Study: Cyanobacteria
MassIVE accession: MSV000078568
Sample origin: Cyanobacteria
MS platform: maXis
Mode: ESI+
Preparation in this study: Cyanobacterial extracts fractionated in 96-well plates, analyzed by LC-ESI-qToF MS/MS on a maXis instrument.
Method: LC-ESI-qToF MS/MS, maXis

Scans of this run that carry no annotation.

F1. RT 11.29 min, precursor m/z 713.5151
productMz: 713.517, ab: 100
productMz: 711.429, ab: 47
productMz: 226.952, ab: 20
productMz: 710.624, ab: 13
productMz: 519.329, ab: 12
productMz: 518.340, ab: 11
productMz: 711.630, ab: 11
productMz: 711.500, ab: 10
productMz: 631.552, ab: 10
productMz: 129.989, ab: 9
productMz: 364.920, ab: 9
productMz: 346.221, ab: 9
productMz: 709.503, ab: 9
productMz: 197.111, ab: 8
productMz: 220.169, ab: 8
productMz: 625.315, ab: 8
productMz: 709.556, ab: 8
productMz: 304.971, ab: 8

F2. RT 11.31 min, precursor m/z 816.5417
productMz: 815.041, ab: 100
productMz: 226.954, ab: 96
productMz: 173.119, ab: 91
productMz: 813.769, ab: 90
productMz: 515.901, ab: 76
productMz: 430.916, ab: 74
productMz: 533.857, ab: 72
productMz: 540.874, ab: 66
productMz: 633.414, ab: 66
productMz: 779.527, ab: 64
productMz: 410.762, ab: 63
productMz: 485.857, ab: 63
productMz: 814.804, ab: 63
productMz: 544.370, ab: 61
productMz: 762.303, ab: 61
productMz: 812.810, ab: 61
productMz: 506.349, ab: 60
productMz: 813.634, ab: 59

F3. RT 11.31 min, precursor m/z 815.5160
productMz: 815.512, ab: 100
productMz: 226.953, ab: 19
productMz: 158.963, ab: 15
productMz: 678.472, ab: 14
productMz: 511.328, ab: 10
productMz: 445.944, ab: 10
productMz: 490.320, ab: 10
productMz: 474.544, ab: 10
productMz: 497.334, ab: 10
productMz: 685.703, ab: 10
productMz: 812.745, ab: 10
productMz: 293.200, ab: 9
productMz: 581.341, ab: 9
productMz: 227.005, ab: 9
productMz: 466.987, ab: 9
productMz: 269.964, ab: 9
productMz: 777.578, ab: 9
productMz: 813.319, ab: 9

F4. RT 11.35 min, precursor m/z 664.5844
productMz: 226.951, ab: 100
productMz: 158.962, ab: 46
productMz: 430.917, ab: 41
productMz: 578.513, ab: 40
productMz: 664.582, ab: 38
productMz: 577.520, ab: 37
productMz: 362.927, ab: 27
productMz: 595.377, ab: 24
productMz: 144.099, ab: 23
productMz: 131.071, ab: 21
productMz: 253.876, ab: 21
productMz: 284.300, ab: 20
productMz: 661.465, ab: 19
productMz: 661.368, ab: 19
productMz: 122.100, ab: 19
productMz: 421.280, ab: 19
productMz: 541.263, ab: 19
productMz: 200.955, ab: 18

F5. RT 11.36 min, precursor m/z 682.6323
productMz: 682.634, ab: 100
productMz: 679.578, ab: 27
productMz: 680.573, ab: 10
productMz: 362.932, ab: 7
productMz: 226.949, ab: 7
productMz: 515.897, ab: 6
productMz: 229.085, ab: 5
productMz: 267.840, ab: 5
productMz: 469.312, ab: 5
productMz: 650.419, ab: 5
productMz: 430.911, ab: 5
productMz: 482.319, ab: 5
productMz: 186.125, ab: 5
productMz: 613.332, ab: 5
productMz: 379.924, ab: 4
productMz: 613.547, ab: 4
productMz: 661.949, ab: 4
productMz: 195.063, ab: 4

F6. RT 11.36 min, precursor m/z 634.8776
productMz: 226.952, ab: 100
productMz: 430.914, ab: 65
productMz: 362.926, ab: 64
productMz: 158.966, ab: 53
productMz: 569.322, ab: 22
productMz: 159.971, ab: 14
productMz: 129.987, ab: 13
productMz: 257.081, ab: 13
productMz: 142.068, ab: 12
productMz: 430.790, ab: 12
productMz: 282.320, ab: 11
productMz: 569.463, ab: 11
productMz: 363.937, ab: 10
productMz: 465.191, ab: 10
productMz: 231.080, ab: 10
productMz: 510.554, ab: 10
productMz: 202.082, ab: 10
productMz: 405.215, ab: 10

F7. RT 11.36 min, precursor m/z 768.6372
productMz: 768.638, ab: 100
productMz: 226.951, ab: 72
productMz: 430.915, ab: 36
productMz: 158.965, ab: 24
productMz: 566.890, ab: 18
productMz: 621.572, ab: 15
productMz: 498.900, ab: 12
productMz: 228.963, ab: 11
productMz: 362.925, ab: 11
productMz: 294.939, ab: 11
productMz: 766.539, ab: 9
productMz: 354.900, ab: 8
productMz: 243.946, ab: 7
productMz: 666.853, ab: 7
productMz: 256.169, ab: 7
productMz: 260.153, ab: 7
productMz: 634.871, ab: 7
productMz: 754.028, ab: 7

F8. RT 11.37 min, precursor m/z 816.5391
productMz: 226.953, ab: 100
productMz: 362.932, ab: 70
productMz: 780.817, ab: 51
productMz: 402.267, ab: 49
productMz: 779.772, ab: 49
productMz: 56.052, ab: 46
productMz: 370.078, ab: 43
productMz: 305.166, ab: 41
productMz: 305.945, ab: 41
productMz: 265.961, ab: 38
productMz: 584.060, ab: 38
productMz: 694.722, ab: 38
productMz: 129.987, ab: 37
productMz: 664.445, ab: 37
productMz: 681.052, ab: 37
productMz: 798.743, ab: 37
productMz: 205.155, ab: 36
productMz: 723.874, ab: 36

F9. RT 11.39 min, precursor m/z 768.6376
productMz: 768.639, ab: 100
productMz: 226.950, ab: 45
productMz: 498.905, ab: 24
productMz: 362.925, ab: 22
productMz: 430.911, ab: 19
productMz: 566.888, ab: 18
productMz: 158.963, ab: 13
productMz: 754.023, ab: 11
productMz: 647.141, ab: 10
productMz: 702.866, ab: 9
productMz: 108.099, ab: 8
productMz: 227.957, ab: 8
productMz: 265.965, ab: 8
productMz: 401.939, ab: 7
productMz: 766.549, ab: 7
productMz: 553.372, ab: 7
productMz: 766.469, ab: 7
productMz: 622.568, ab: 7

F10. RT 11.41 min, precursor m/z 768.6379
productMz: 768.634, ab: 100
productMz: 226.949, ab: 54
productMz: 498.904, ab: 18
productMz: 158.962, ab: 16
productMz: 362.925, ab: 11
productMz: 430.913, ab: 9
productMz: 621.567, ab: 8
productMz: 766.534, ab: 8
productMz: 525.300, ab: 8
productMz: 634.874, ab: 7
productMz: 566.890, ab: 7
productMz: 766.498, ab: 6
productMz: 257.843, ab: 6
productMz: 324.232, ab: 6
productMz: 325.071, ab: 6
productMz: 765.498, ab: 5
productMz: 498.821, ab: 5
productMz: 221.147, ab: 5

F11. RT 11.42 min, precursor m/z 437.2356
productMz: 437.235, ab: 100
productMz: 320.862, ab: 10
productMz: 434.292, ab: 7
productMz: 371.167, ab: 6
productMz: 416.895, ab: 6
productMz: 338.245, ab: 6
productMz: 243.116, ab: 5
productMz: 186.220, ab: 5
productMz: 128.845, ab: 5
productMz: 393.055, ab: 5
productMz: 398.113, ab: 5
productMz: 287.151, ab: 5
productMz: 435.274, ab: 5
productMz: 346.783, ab: 5
productMz: 279.271, ab: 5
productMz: 371.837, ab: 5
productMz: 435.336, ab: 5
productMz: 195.123, ab: 4

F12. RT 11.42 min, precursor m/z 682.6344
productMz: 682.630, ab: 100
productMz: 226.948, ab: 31
productMz: 613.348, ab: 29
productMz: 680.582, ab: 21
productMz: 474.941, ab: 15
productMz: 679.569, ab: 14
productMz: 343.983, ab: 14
productMz: 457.848, ab: 12
productMz: 97.100, ab: 12
productMz: 165.042, ab: 11
productMz: 345.221, ab: 11
productMz: 662.449, ab: 11
productMz: 297.111, ab: 11
productMz: 201.129, ab: 10
productMz: 547.954, ab: 10
productMz: 317.927, ab: 10
productMz: 265.175, ab: 10
productMz: 266.271, ab: 10

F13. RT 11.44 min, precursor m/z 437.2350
productMz: 437.237, ab: 100
productMz: 320.854, ab: 10
productMz: 184.889, ab: 8
productMz: 246.167, ab: 8
productMz: 347.347, ab: 8
productMz: 371.166, ab: 7
productMz: 214.244, ab: 7
productMz: 435.294, ab: 7
productMz: 243.287, ab: 6
productMz: 186.182, ab: 6
productMz: 353.109, ab: 6
productMz: 399.473, ab: 6
productMz: 266.070, ab: 6
productMz: 435.221, ab: 6
productMz: 230.254, ab: 6
productMz: 261.134, ab: 6
productMz: 389.162, ab: 5
productMz: 434.281, ab: 5

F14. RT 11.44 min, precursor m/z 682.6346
productMz: 682.634, ab: 100
productMz: 226.950, ab: 38
productMz: 613.337, ab: 35
productMz: 430.919, ab: 17
productMz: 158.966, ab: 13
productMz: 642.072, ab: 13
productMz: 679.569, ab: 13
productMz: 557.344, ab: 12
productMz: 275.918, ab: 12
productMz: 438.260, ab: 11
productMz: 343.902, ab: 10
productMz: 542.976, ab: 10
productMz: 218.930, ab: 10
productMz: 429.097, ab: 9
productMz: 227.962, ab: 9
productMz: 481.863, ab: 9
productMz: 213.133, ab: 9
productMz: 401.309, ab: 9

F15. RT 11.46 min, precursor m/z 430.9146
productMz: 226.950, ab: 100
productMz: 429.317, ab: 27
productMz: 158.965, ab: 12
productMz: 415.253, ab: 9
productMz: 327.217, ab: 7
productMz: 151.037, ab: 7
productMz: 397.241, ab: 6
productMz: 429.172, ab: 6
productMz: 235.115, ab: 6
productMz: 320.861, ab: 6
productMz: 361.108, ab: 6
productMz: 417.269, ab: 6
productMz: 327.188, ab: 6
productMz: 362.930, ab: 6
productMz: 252.880, ab: 5
productMz: 428.256, ab: 5
productMz: 428.718, ab: 5
productMz: 310.333, ab: 5

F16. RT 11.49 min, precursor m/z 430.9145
productMz: 226.951, ab: 100
productMz: 429.316, ab: 15
productMz: 158.964, ab: 13
productMz: 416.263, ab: 9
productMz: 362.922, ab: 7
productMz: 227.956, ab: 6
productMz: 183.102, ab: 6
productMz: 415.093, ab: 6
productMz: 429.212, ab: 6
productMz: 295.994, ab: 6
productMz: 146.194, ab: 6
productMz: 225.783, ab: 6
productMz: 363.120, ab: 6
productMz: 265.967, ab: 5
productMz: 390.373, ab: 5
productMz: 90.979, ab: 5
productMz: 221.968, ab: 5
productMz: 108.081, ab: 5

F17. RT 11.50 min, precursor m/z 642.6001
productMz: 639.408, ab: 100
productMz: 640.417, ab: 70
productMz: 642.600, ab: 20
productMz: 226.952, ab: 17
productMz: 122.096, ab: 12
productMz: 370.055, ab: 9
productMz: 317.147, ab: 9
productMz: 441.224, ab: 8
productMz: 513.237, ab: 8
productMz: 640.579, ab: 8
productMz: 638.387, ab: 7
productMz: 268.997, ab: 7
productMz: 430.913, ab: 7
productMz: 629.043, ab: 7
productMz: 107.076, ab: 7
productMz: 271.148, ab: 7
productMz: 283.257, ab: 7
productMz: 563.333, ab: 7

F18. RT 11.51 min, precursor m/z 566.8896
productMz: 226.951, ab: 100
productMz: 158.964, ab: 55
productMz: 362.929, ab: 54
productMz: 430.914, ab: 31
productMz: 522.557, ab: 28
productMz: 363.928, ab: 21
productMz: 294.935, ab: 20
productMz: 530.831, ab: 13
productMz: 161.025, ab: 12
productMz: 565.288, ab: 11
productMz: 337.164, ab: 11
productMz: 565.351, ab: 11
productMz: 227.188, ab: 11
productMz: 399.275, ab: 11
productMz: 432.758, ab: 11
productMz: 177.106, ab: 10
productMz: 398.305, ab: 10
productMz: 291.971, ab: 10

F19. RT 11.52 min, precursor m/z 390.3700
productMz: 390.373, ab: 100
productMz: 371.231, ab: 36
productMz: 387.195, ab: 25
productMz: 149.022, ab: 17
productMz: 252.880, ab: 17
productMz: 364.270, ab: 17
productMz: 143.943, ab: 16
productMz: 150.026, ab: 16
productMz: 197.886, ab: 16
productMz: 287.156, ab: 16
productMz: 145.963, ab: 14
productMz: 357.186, ab: 14
productMz: 155.068, ab: 13
productMz: 301.123, ab: 13
productMz: 387.242, ab: 12
productMz: 388.347, ab: 12
productMz: 274.216, ab: 11
productMz: 327.196, ab: 11

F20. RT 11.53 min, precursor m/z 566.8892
productMz: 226.952, ab: 100
productMz: 158.964, ab: 80
productMz: 362.926, ab: 71
productMz: 522.566, ab: 49
productMz: 430.915, ab: 41
productMz: 564.365, ab: 37
productMz: 523.557, ab: 33
productMz: 294.937, ab: 28
productMz: 565.378, ab: 24
productMz: 173.085, ab: 19
productMz: 90.981, ab: 18
productMz: 296.341, ab: 17
productMz: 282.313, ab: 17
productMz: 297.140, ab: 17
productMz: 265.960, ab: 16
productMz: 295.949, ab: 16
productMz: 431.937, ab: 16
productMz: 123.090, ab: 16

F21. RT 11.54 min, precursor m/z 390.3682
productMz: 390.369, ab: 100
productMz: 149.024, ab: 80
productMz: 283.177, ab: 48
productMz: 184.889, ab: 46
productMz: 388.383, ab: 46
productMz: 359.715, ab: 43
productMz: 278.072, ab: 37
productMz: 327.203, ab: 36
productMz: 371.232, ab: 35
productMz: 388.200, ab: 34
productMz: 377.258, ab: 33
productMz: 128.993, ab: 33
productMz: 283.254, ab: 33
productMz: 324.104, ab: 33
productMz: 387.281, ab: 32
productMz: 388.234, ab: 32
productMz: 252.877, ab: 30
productMz: 167.036, ab: 29

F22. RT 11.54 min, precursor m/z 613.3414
productMz: 613.342, ab: 100
productMz: 611.334, ab: 23
productMz: 611.375, ab: 13
productMz: 610.407, ab: 12
productMz: 277.124, ab: 11
productMz: 611.663, ab: 11
productMz: 597.333, ab: 10
productMz: 252.880, ab: 9
productMz: 322.311, ab: 9
productMz: 611.424, ab: 9
productMz: 610.661, ab: 9
productMz: 611.487, ab: 9
productMz: 489.153, ab: 9
productMz: 358.271, ab: 8
productMz: 199.218, ab: 7
productMz: 527.238, ab: 7
productMz: 283.259, ab: 7
productMz: 355.076, ab: 7

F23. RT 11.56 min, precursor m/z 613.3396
productMz: 613.341, ab: 100
productMz: 611.365, ab: 13
productMz: 377.269, ab: 9
productMz: 320.873, ab: 9
productMz: 133.075, ab: 9
productMz: 309.153, ab: 9
productMz: 129.989, ab: 8
productMz: 495.269, ab: 8
productMz: 610.195, ab: 8
productMz: 609.674, ab: 7
productMz: 611.326, ab: 7
productMz: 163.082, ab: 7
productMz: 268.010, ab: 7
productMz: 326.308, ab: 7
productMz: 366.954, ab: 7
productMz: 385.951, ab: 7
productMz: 282.323, ab: 7
productMz: 283.315, ab: 7

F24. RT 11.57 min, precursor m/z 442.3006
productMz: 442.302, ab: 100
productMz: 439.504, ab: 82
productMz: 275.109, ab: 36
productMz: 189.026, ab: 30
productMz: 311.284, ab: 30
productMz: 437.937, ab: 30
productMz: 214.114, ab: 26
productMz: 264.897, ab: 25
productMz: 371.165, ab: 25
productMz: 406.221, ab: 24
productMz: 197.976, ab: 23
productMz: 401.290, ab: 23
productMz: 439.199, ab: 23
productMz: 133.087, ab: 22
productMz: 439.742, ab: 22
productMz: 335.190, ab: 21
productMz: 440.505, ab: 16

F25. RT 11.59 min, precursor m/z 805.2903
productMz: 226.950, ab: 100
productMz: 265.959, ab: 28
productMz: 590.885, ab: 19
productMz: 430.915, ab: 18
productMz: 158.965, ab: 17
productMz: 566.892, ab: 17
productMz: 362.921, ab: 16
productMz: 770.849, ab: 16
productMz: 605.919, ab: 14
productMz: 588.710, ab: 13
productMz: 335.222, ab: 12
productMz: 216.945, ab: 12
productMz: 244.148, ab: 12
productMz: 801.535, ab: 11
productMz: 383.121, ab: 11
productMz: 790.792, ab: 11
productMz: 270.979, ab: 11
productMz: 197.975, ab: 11

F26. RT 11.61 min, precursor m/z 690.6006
productMz: 690.599, ab: 100
productMz: 603.530, ab: 73
productMz: 604.534, ab: 38
productMz: 616.562, ab: 38
productMz: 605.540, ab: 14
productMz: 618.570, ab: 12
productMz: 617.574, ab: 11
productMz: 226.950, ab: 11
productMz: 687.391, ab: 8
productMz: 158.965, ab: 8
productMz: 621.446, ab: 8
productMz: 687.433, ab: 7
productMz: 299.132, ab: 6
productMz: 619.571, ab: 6
productMz: 362.934, ab: 5
productMz: 617.664, ab: 5
productMz: 383.923, ab: 5
productMz: 606.524, ab: 5

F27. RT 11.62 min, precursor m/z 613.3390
productMz: 613.344, ab: 100
productMz: 255.290, ab: 13
productMz: 226.955, ab: 12
productMz: 357.080, ab: 12
productMz: 609.668, ab: 11
productMz: 364.197, ab: 11
productMz: 510.351, ab: 11
productMz: 303.135, ab: 11
productMz: 362.304, ab: 11
productMz: 417.232, ab: 11
productMz: 166.159, ab: 10
productMz: 610.400, ab: 10
productMz: 406.921, ab: 10
productMz: 521.789, ab: 10
productMz: 271.995, ab: 10
productMz: 214.081, ab: 9
productMz: 304.991, ab: 9
productMz: 285.095, ab: 9

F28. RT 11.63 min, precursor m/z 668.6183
productMz: 668.618, ab: 100
productMz: 226.951, ab: 6
productMz: 430.909, ab: 4
productMz: 362.926, ab: 3
productMz: 158.963, ab: 3
productMz: 162.113, ab: 2
productMz: 144.101, ab: 2
productMz: 577.523, ab: 2
productMz: 446.381, ab: 2
productMz: 665.592, ab: 2
productMz: 666.449, ab: 1
productMz: 385.063, ab: 1
productMz: 429.376, ab: 1
productMz: 447.392, ab: 1
productMz: 634.875, ab: 1
productMz: 498.902, ab: 1
productMz: 665.468, ab: 1
productMz: 265.958, ab: 1

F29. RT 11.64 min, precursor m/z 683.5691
productMz: 683.568, ab: 100
productMz: 401.312, ab: 21
productMz: 402.319, ab: 13
productMz: 226.952, ab: 10
productMz: 403.320, ab: 4
productMz: 362.928, ab: 3
productMz: 681.599, ab: 3
productMz: 158.967, ab: 3
productMz: 272.846, ab: 3
productMz: 270.200, ab: 2
productMz: 613.346, ab: 2
productMz: 681.333, ab: 2
productMz: 542.333, ab: 2
productMz: 271.071, ab: 2
productMz: 663.439, ab: 2
productMz: 401.476, ab: 2
productMz: 553.574, ab: 2
productMz: 605.912, ab: 2

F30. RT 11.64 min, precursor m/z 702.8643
productMz: 430.914, ab: 100
productMz: 226.951, ab: 69
productMz: 566.893, ab: 30
productMz: 158.964, ab: 24
productMz: 498.902, ab: 24
productMz: 661.587, ab: 18
productMz: 401.935, ab: 17
productMz: 362.928, ab: 13
productMz: 699.503, ab: 12
productMz: 159.973, ab: 10
productMz: 699.640, ab: 10
productMz: 186.128, ab: 10
productMz: 699.754, ab: 10
productMz: 179.116, ab: 9
productMz: 566.119, ab: 9
productMz: 700.585, ab: 9
productMz: 224.857, ab: 9
productMz: 700.478, ab: 9
